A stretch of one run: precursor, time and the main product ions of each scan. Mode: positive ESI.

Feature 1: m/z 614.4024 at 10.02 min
170.995 6, 174.991 8, 185.013 9, 189.010 5, 203.022 8, 225.041 8, 227.055 6, 268.075 5, 275.071 5, 293.103 7,
295.097 6, 303.105 5, 332.164 6, 333.162 8, 334.166 100, 335.166 51, 336.171 10, 337.169 90, 338.172 9, 339.165 13,
352.180 20, 353.186 7

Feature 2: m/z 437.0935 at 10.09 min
83.089 14, 121.102 17, 124.988 15, 143.106 15, 184.074 100, 191.829 18, 200.035 15, 215.020 17, 219.103 19, 237.986 17,
239.234 15, 241.941 15, 261.043 24, 261.104 17, 278.786 19, 384.242 29, 397.164 16, 425.804 15, 426.233 15, 426.315 25,
435.190 15, 435.294 23

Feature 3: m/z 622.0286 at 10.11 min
184.072 3, 191.021 2, 193.028 3, 201.019 3, 244.928 2, 254.931 5, 263.016 2, 267.937 2, 294.317 2, 296.034 2,
339.180 3, 415.968 4, 426.367 3, 455.985 8, 477.991 4, 483.730 2, 494.000 3, 540.003 10, 541.013 3, 554.050 3,
602.024 4, 622.029 100

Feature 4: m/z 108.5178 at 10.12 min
74.998 25, 79.997 28, 86.002 10, 87.002 70, 88.003 32, 90.948 22, 95.032 28, 96.011 84, 97.010 97, 98.016 86,
101.011 37, 106.014 100

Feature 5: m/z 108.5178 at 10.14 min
86.005 23, 86.990 26, 87.003 83, 88.006 59, 89.021 27, 92.948 17, 95.009 17, 96.008 100, 97.011 75, 98.003 35,
107.015 39

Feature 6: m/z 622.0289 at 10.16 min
123.043 5, 145.999 5, 173.127 5, 204.973 5, 219.069 5, 228.934 5, 229.924 11, 242.033 6, 247.935 6, 267.938 9,
269.941 7, 274.930 8, 287.947 7, 331.954 8, 348.983 5, 368.155 8, 477.990 11, 540.016 9, 563.227 6, 580.280 5,
580.347 7, 622.031 100

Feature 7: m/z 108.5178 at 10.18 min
77.998 21, 84.002 26, 86.971 28, 87.004 78, 88.004 54, 90.126 23, 96.010 64, 97.010 100, 98.012 75, 99.947 9,
106.018 78, 107.013 24

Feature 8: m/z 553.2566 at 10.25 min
76.934 7, 120.090 7, 167.936 7, 168.942 13, 184.958 16, 192.008 7, 193.052 8, 229.192 7, 248.920 7, 259.173 7,
344.758 8, 416.719 8, 440.300 7, 463.003 8, 509.279 15, 511.292 7, 526.986 9, 527.993 9, 528.491 11, 537.993 19,
551.256 10, 553.259 100

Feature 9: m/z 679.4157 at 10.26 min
88.003 10, 124.985 9, 184.074 15, 228.983 9, 238.132 7, 252.824 7, 255.044 10, 284.134 8, 309.774 8, 327.295 7,
337.235 7, 352.180 7, 361.038 8, 401.233 12, 463.355 8, 466.658 8, 509.274 12, 537.174 9, 623.053 10, 637.214 9,
677.397 19, 679.418 100

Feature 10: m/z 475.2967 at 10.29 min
79.056 14, 83.045 14, 86.095 16, 136.932 15, 151.149 18, 170.936 14, 177.018 14, 179.067 19, 184.073 23, 247.949 17,
251.047 99, 297.079 14, 306.053 15, 307.112 69, 363.174 100, 376.995 14, 381.172 14, 401.181 17, 413.358 17, 419.238 43,
433.170 14, 472.334 19

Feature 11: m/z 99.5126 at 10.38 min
79.000 6, 83.997 8, 87.006 5, 88.005 57, 89.004 7, 97.009 100, 98.008 17

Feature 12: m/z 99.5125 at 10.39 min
78.999 10, 88.004 60, 89.003 15, 96.010 4, 97.010 100, 98.007 18

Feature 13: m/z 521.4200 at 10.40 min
75.025 34, 81.071 30, 106.074 30, 129.055 29, 136.047 28, 137.008 30, 147.123 28, 149.131 35, 169.110 29, 184.073 100,
199.032 28, 205.161 29, 249.265 34, 261.253 30, 267.058 31, 281.114 31, 366.695 29, 391.364 37, 498.487 28, 501.392 40,
503.422 44, 519.416 30

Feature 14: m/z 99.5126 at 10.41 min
79.000 15, 88.004 68, 88.025 3, 89.002 9, 97.010 100, 98.003 13

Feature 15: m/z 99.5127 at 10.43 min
79.000 16, 83.996 8, 88.004 40, 89.003 7, 97.010 100, 98.008 13

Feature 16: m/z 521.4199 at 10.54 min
101.061 28, 109.106 22, 111.043 22, 111.116 54, 129.053 54, 149.099 22, 184.073 58, 185.079 29, 207.171 30, 223.169 25,
263.238 24, 344.265 23, 375.359 26, 379.291 29, 391.357 48, 392.369 37, 405.367 46, 406.369 26, 503.408 94, 519.274 22,
519.409 37, 521.419 100

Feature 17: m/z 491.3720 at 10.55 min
86.095 7, 121.100 6, 123.039 5, 139.975 5, 143.971 5, 171.100 8, 194.934 7, 207.140 9, 209.135 6, 229.947 5,
272.953 8, 280.126 7, 311.960 6, 377.284 6, 429.709 6, 431.103 8, 448.927 6, 450.823 6, 457.367 7, 475.385 7,
489.349 36, 491.371 100

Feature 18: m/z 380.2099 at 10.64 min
140.985 12, 142.980 12, 153.019 13, 174.993 29, 179.033 11, 185.013 46, 189.004 27, 199.004 30, 199.028 37, 201.025 13,
203.029 14, 205.016 13, 241.072 12, 253.078 15, 335.159 16, 337.169 14, 339.184 100, 340.175 11, 341.176 31, 357.200 92,
358.193 23, 359.186 16

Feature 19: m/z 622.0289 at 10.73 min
143.000 3, 171.030 3, 181.050 3, 185.011 4, 195.044 3, 203.018 4, 232.923 3, 247.936 2, 265.946 2, 289.939 5,
336.186 3, 339.185 9, 341.180 3, 354.195 8, 357.196 10, 413.985 3, 455.988 3, 476.000 2, 477.989 3, 540.008 11,
558.025 2, 622.030 100

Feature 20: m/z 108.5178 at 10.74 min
79.002 24, 84.946 20, 88.005 51, 97.009 57, 98.013 55, 99.005 15, 106.016 100, 107.013 18

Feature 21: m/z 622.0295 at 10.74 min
226.917 5, 228.910 9, 245.935 5, 246.923 5, 257.189 4, 285.951 9, 286.936 4, 292.920 5, 311.949 5, 329.958 6,
336.190 6, 357.192 5, 393.971 12, 414.972 4, 415.974 5, 455.983 5, 475.994 6, 477.996 8, 478.345 5, 540.007 15,
558.011 4, 622.031 100

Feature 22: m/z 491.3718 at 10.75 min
86.096 4, 149.041 5, 167.026 5, 195.154 4, 211.132 13, 245.157 5, 279.195 4, 303.218 5, 313.214 7, 321.239 6,
331.274 6, 415.353 12, 433.366 9, 441.369 7, 443.091 5, 445.727 7, 447.332 4, 473.354 7, 475.374 5, 489.234 6,
489.357 14, 491.369 100

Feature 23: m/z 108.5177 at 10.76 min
87.003 16, 88.047 9, 94.011 24, 96.010 25, 97.010 96, 98.015 57, 106.016 100

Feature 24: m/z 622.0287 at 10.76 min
185.958 4, 193.032 4, 210.922 4, 212.914 5, 229.918 4, 245.931 4, 246.920 6, 247.938 4, 249.897 6, 250.915 4,
252.929 4, 269.939 4, 331.958 5, 340.187 6, 357.193 4, 413.984 7, 455.986 4, 475.993 5, 477.992 4, 539.999 13,
558.016 4, 622.027 100

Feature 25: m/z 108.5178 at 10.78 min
78.999 20, 83.997 10, 87.003 14, 88.004 75, 90.097 13, 90.945 4, 96.011 32, 97.011 100, 98.013 73, 102.923 22,
106.015 14

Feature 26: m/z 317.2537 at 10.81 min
81.071 78, 93.069 32, 94.067 33, 95.088 100, 97.101 91, 119.085 33, 135.121 66, 159.046 40, 161.133 62, 162.136 45,
175.140 34, 179.142 42, 187.152 34, 235.168 50, 241.197 33, 243.090 36, 245.222 33, 257.205 40, 263.859 34, 267.209 64,
269.880 38, 285.222 50

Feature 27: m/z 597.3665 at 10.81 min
118.045 10, 118.086 7, 150.090 7, 163.150 7, 169.018 6, 184.074 15, 197.017 6, 213.042 6, 247.261 7, 262.039 9,
272.994 6, 351.151 6, 355.155 6, 373.202 6, 391.184 7, 449.663 6, 478.327 8, 502.340 7, 505.161 7, 506.358 6,
595.329 9, 595.548 100

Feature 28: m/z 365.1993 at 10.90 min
93.071 20, 140.985 30, 142.989 17, 151.002 24, 154.998 19, 155.022 21, 156.978 16, 157.021 15, 161.131 16, 171.032 39,
173.993 18, 176.985 23, 185.011 32, 186.984 17, 203.020 24, 207.071 16, 254.203 16, 258.191 20, 281.099 17, 344.369 16,
363.199 23, 365.199 100

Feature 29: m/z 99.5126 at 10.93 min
78.999 7, 79.996 5, 83.997 4, 88.005 61, 89.002 5, 97.010 100, 98.007 26

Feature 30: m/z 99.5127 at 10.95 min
78.999 9, 79.997 4, 88.005 54, 89.003 4, 97.009 100, 98.008 18

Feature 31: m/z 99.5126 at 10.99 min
78.999 11, 83.996 3, 88.004 46, 89.002 11, 97.010 100, 98.007 13

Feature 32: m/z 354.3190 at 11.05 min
75.027 14, 99.061 12, 103.056 12, 111.115 16, 113.078 11, 117.076 11, 131.090 10, 147.072 12, 151.004 13, 167.062 12,
199.008 13, 205.153 14, 215.042 11, 251.279 13, 267.254 12, 282.951 10, 294.102 17, 299.272 15, 313.276 9, 317.205 13,
331.304 100, 352.364 14

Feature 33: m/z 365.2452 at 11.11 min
129.101 12, 148.953 6, 149.127 10, 150.028 11, 163.110 8, 166.950 15, 177.165 12, 186.012 7, 193.082 9, 203.014 14,
203.881 8, 213.166 10, 215.882 13, 231.036 11, 258.043 8, 273.336 10, 293.134 14, 318.809 8, 323.234 7, 347.189 8,
363.194 10, 365.247 100

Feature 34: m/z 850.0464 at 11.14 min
102.090 3, 155.018 4, 164.957 4, 165.052 3, 175.988 3, 184.074 100, 185.075 13, 226.061 4, 227.926 6, 236.968 4,
411.960 4, 431.946 5, 563.964 5, 675.994 7, 780.065 4, 807.932 3, 808.001 63, 809.009 11, 810.006 4, 828.560 5,
847.580 5, 850.046 11

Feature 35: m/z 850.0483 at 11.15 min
125.000 14, 163.014 6, 163.113 5, 175.984 5, 184.073 96, 185.075 12, 201.866 4, 210.927 4, 227.928 7, 245.936 7,
297.863 4, 313.277 6, 472.019 5, 563.969 5, 635.576 6, 675.999 5, 695.982 6, 808.002 100, 809.010 10, 830.558 5,
832.591 5, 850.044 12

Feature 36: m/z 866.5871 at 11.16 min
86.096 4, 125.003 7, 184.074 100, 185.072 4, 404.487 3, 478.333 3, 603.531 18, 604.521 5, 830.575 10, 831.567 10,
832.568 4, 848.575 10, 849.575 7, 864.642 4, 866.579 5

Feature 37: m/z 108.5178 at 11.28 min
78.999 20, 87.003 38, 88.005 52, 89.006 26, 92.950 21, 97.010 100, 98.008 68, 100.100 6, 106.017 17, 107.003 17

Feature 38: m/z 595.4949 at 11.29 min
109.100 47, 111.115 24, 133.099 26, 137.129 25, 169.121 40, 184.073 35, 203.128 41, 375.376 36, 376.363 25, 391.357 26,
392.366 40, 393.379 26, 403.351 56, 405.374 26, 421.374 26, 435.341 33, 559.476 52, 560.491 39, 577.489 100, 578.489 47,
592.488 28, 593.467 35

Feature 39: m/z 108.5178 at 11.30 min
78.997 8, 83.996 6, 88.002 6, 97.010 100, 98.013 80, 103.951 9, 106.014 30, 106.972 4, 107.015 11

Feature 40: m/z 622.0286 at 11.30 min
125.991 4, 145.008 3, 149.133 3, 171.012 3, 212.917 3, 227.928 6, 227.953 3, 228.912 3, 267.948 4, 287.949 3,
290.927 3, 311.949 6, 331.952 3, 391.202 4, 413.977 3, 455.982 3, 506.358 4, 540.004 13, 558.025 3, 587.171 4,
619.436 5, 622.031 100

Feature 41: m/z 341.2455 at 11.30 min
95.086 6, 109.101 7, 121.061 11, 123.049 6, 131.084 6, 152.000 5, 163.013 5, 170.918 8, 181.083 7, 184.073 7,
185.851 9, 186.882 7, 188.997 7, 192.941 6, 217.860 6, 277.281 7, 279.220 7, 285.140 7, 312.817 9, 333.050 6,
338.151 6, 341.244 100

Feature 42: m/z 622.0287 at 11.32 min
99.993 2, 167.941 3, 184.074 4, 203.016 4, 227.926 4, 229.918 4, 245.938 4, 269.938 7, 274.933 6, 287.944 3,
289.946 5, 314.930 3, 331.957 3, 393.972 4, 415.960 3, 477.992 3, 524.643 3, 540.010 10, 573.490 4, 618.498 3,
619.343 3, 622.033 100

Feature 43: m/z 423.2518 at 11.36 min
116.972 28, 131.002 23, 151.010 22, 174.993 39, 184.069 28, 185.012 29, 187.027 27, 189.008 33, 190.008 50, 191.006 32,
198.998 31, 201.042 24, 237.112 25, 341.197 66, 359.217 60, 361.207 27, 377.220 32, 378.222 48, 379.215 24, 395.232 100,
397.230 28, 400.234 32

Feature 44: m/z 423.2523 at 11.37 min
155.017 14, 158.992 16, 162.996 18, 170.997 27, 172.992 21, 173.007 20, 175.000 27, 183.053 16, 184.075 15, 184.988 20,
189.006 42, 191.018 26, 341.201 47, 359.211 28, 361.200 23, 377.219 79, 379.218 33, 395.231 100, 396.233 17, 397.224 27,
398.240 15, 400.236 26

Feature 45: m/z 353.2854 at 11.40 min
95.087 9, 96.089 9, 103.058 8, 111.062 11, 115.961 9, 191.033 9, 192.113 10, 194.040 10, 197.091 8, 208.961 9,
209.076 23, 221.111 18, 247.185 17, 261.147 10, 313.293 12, 319.294 9, 331.264 10, 331.310 19, 332.719 10, 351.145 28,
351.181 9, 353.283 100

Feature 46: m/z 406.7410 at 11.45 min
81.070 14, 85.099 14, 93.066 11, 95.085 13, 97.103 13, 109.099 16, 124.999 18, 184.074 100, 185.074 21, 197.085 11,
222.058 11, 236.083 13, 251.096 13, 262.263 11, 264.269 31, 294.114 11, 316.202 11, 335.197 11, 350.179 12, 356.129 11,
375.262 11, 406.738 30

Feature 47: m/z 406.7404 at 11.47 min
83.084 10, 86.098 15, 95.085 11, 109.099 7, 111.118 7, 125.001 10, 137.131 10, 184.073 100, 195.140 7, 222.977 8,
231.072 7, 245.073 8, 262.257 9, 286.024 7, 313.280 8, 327.273 9, 335.152 9, 356.794 7, 375.243 21, 375.740 11,
376.232 11, 406.746 16

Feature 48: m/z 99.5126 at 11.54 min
78.999 30, 79.996 5, 88.004 72, 89.003 17, 93.001 10, 97.010 100, 98.006 42

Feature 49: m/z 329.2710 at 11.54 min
77.006 17, 86.096 16, 121.063 15, 125.002 39, 150.055 17, 151.073 20, 153.097 19, 163.138 15, 167.111 18, 172.988 14,
181.049 17, 184.076 100, 186.081 16, 236.240 100, 240.873 17, 245.875 22, 263.892 50, 264.268 43, 265.897 14, 281.904 29,
283.905 15, 294.175 18

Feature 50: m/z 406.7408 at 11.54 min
86.098 18, 95.086 21, 97.100 17, 124.955 12, 124.997 23, 134.107 12, 183.043 16, 184.074 100, 186.975 12, 189.004 13,
200.175 12, 201.034 13, 262.250 17, 264.276 16, 278.110 13, 328.155 14, 345.179 16, 375.246 20, 376.234 20, 376.740 22,
386.222 16, 406.741 64

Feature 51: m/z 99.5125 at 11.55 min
75.927 3, 78.999 20, 80.000 8, 84.000 6, 87.898 6, 87.975 6, 88.004 80, 89.001 18, 91.002 5, 92.999 4,
97.010 100, 97.079 6, 97.103 4, 98.008 30

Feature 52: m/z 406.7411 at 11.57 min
86.097 13, 95.085 8, 104.105 14, 109.103 12, 124.998 8, 135.979 7, 153.012 7, 184.074 100, 217.157 7, 223.165 7,
264.269 25, 270.019 8, 274.000 8, 279.129 7, 315.203 14, 335.160 8, 336.150 8, 367.219 10, 371.204 10, 375.241 22,
376.736 12, 405.205 9

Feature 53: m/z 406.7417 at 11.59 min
83.088 9, 86.097 18, 95.087 15, 122.981 9, 132.997 8, 135.115 8, 137.138 8, 172.001 8, 184.075 100, 185.052 8,
251.173 10, 262.252 18, 263.239 9, 264.270 11, 268.068 9, 280.140 10, 317.146 10, 343.270 10, 357.230 9, 376.026 8,
376.243 17, 406.737 23

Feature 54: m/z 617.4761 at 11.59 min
101.060 8, 165.023 9, 184.072 18, 209.079 8, 225.930 10, 243.939 7, 244.929 7, 267.945 7, 274.928 13, 289.942 8,
329.978 8, 337.239 22, 376.243 16, 431.996 8, 446.272 8, 474.322 11, 474.938 7, 477.981 11, 478.329 13, 540.008 11,
615.452 13, 617.474 100

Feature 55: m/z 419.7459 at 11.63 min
86.096 17, 97.099 12, 99.077 12, 124.997 23, 135.119 12, 144.982 12, 163.017 25, 176.984 15, 178.993 12, 181.030 11,
184.074 100, 189.004 11, 191.004 23, 203.025 13, 229.037 21, 235.088 12, 265.076 14, 274.016 15, 334.164 13, 337.167 12,
362.173 12, 408.229 12

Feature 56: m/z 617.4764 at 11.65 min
86.098 7, 135.982 8, 154.965 6, 175.135 6, 184.072 7, 196.063 8, 225.965 6, 227.924 9, 231.962 7, 247.933 11,
256.086 7, 335.169 8, 337.233 10, 339.253 11, 340.253 8, 351.965 8, 466.195 7, 516.570 8, 540.005 15, 558.024 9,
579.366 10, 617.474 100

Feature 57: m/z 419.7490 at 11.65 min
105.074 13, 153.018 14, 163.019 23, 167.038 21, 174.994 15, 177.013 14, 181.018 16, 181.055 16, 184.074 100, 185.011 20,
189.124 13, 197.052 13, 217.049 13, 240.023 13, 249.041 21, 255.084 13, 291.127 13, 337.175 17, 342.183 13, 361.169 32,
367.292 16, 400.220 16

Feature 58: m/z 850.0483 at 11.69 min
125.000 8, 167.941 3, 184.073 100, 185.080 5, 244.928 3, 250.253 8, 506.501 5, 507.491 4, 675.958 4, 675.988 4,
807.998 41, 809.002 8, 830.571 12, 831.576 12, 832.575 6, 850.053 9

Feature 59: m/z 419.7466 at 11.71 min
86.096 32, 104.109 17, 124.999 20, 152.993 22, 163.015 23, 165.023 23, 169.975 23, 171.003 43, 174.988 35, 176.952 21,
184.074 100, 203.018 45, 207.058 22, 223.013 25, 237.019 19, 352.673 25, 361.166 52, 363.170 19, 376.188 20, 401.262 22,
409.760 19, 416.225 26

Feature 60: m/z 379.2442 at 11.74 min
104.110 6, 125.000 11, 142.997 4, 178.162 4, 183.045 4, 184.074 100, 185.077 8, 192.174 7, 223.971 4, 231.931 6,
237.106 7, 251.121 10, 255.987 4, 260.095 4, 260.237 10, 272.988 5, 273.995 5, 275.990 4, 368.748 4, 370.236 11,
371.233 12, 379.246 21

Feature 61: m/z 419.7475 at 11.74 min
86.096 28, 156.979 17, 165.022 11, 184.075 100, 185.011 20, 191.034 20, 201.008 22, 203.023 13, 217.034 14, 219.067 13,
223.035 18, 225.043 25, 229.032 17, 231.042 15, 243.033 14, 245.924 14, 263.056 18, 358.180 11, 359.150 14, 361.170 29,
374.156 12, 380.241 13

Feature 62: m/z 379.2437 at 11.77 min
85.101 3, 86.096 6, 135.115 4, 160.011 3, 166.998 4, 171.014 4, 184.073 100, 185.074 5, 205.056 3, 232.207 4,
236.984 3, 247.226 4, 251.125 9, 260.233 4, 262.105 4, 262.251 3, 264.268 4, 272.988 3, 318.174 12, 370.242 16,
370.739 6, 379.243 15

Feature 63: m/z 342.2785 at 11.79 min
85.102 4, 86.060 4, 107.017 4, 124.999 10, 137.089 5, 151.946 4, 167.916 5, 182.063 5, 184.075 100, 185.073 9,
213.075 5, 236.239 4, 239.240 5, 261.903 5, 262.252 32, 263.254 8, 299.678 5, 310.195 5, 322.322 5, 323.309 6,
339.347 5, 340.352 8

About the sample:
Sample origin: Homo sapiens
MS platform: maXis 4G
Preparation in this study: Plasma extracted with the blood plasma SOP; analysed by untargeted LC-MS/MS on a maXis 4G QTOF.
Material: blood plasma
Clinical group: healthy
Study: Nobel twin study blood plasma
Repository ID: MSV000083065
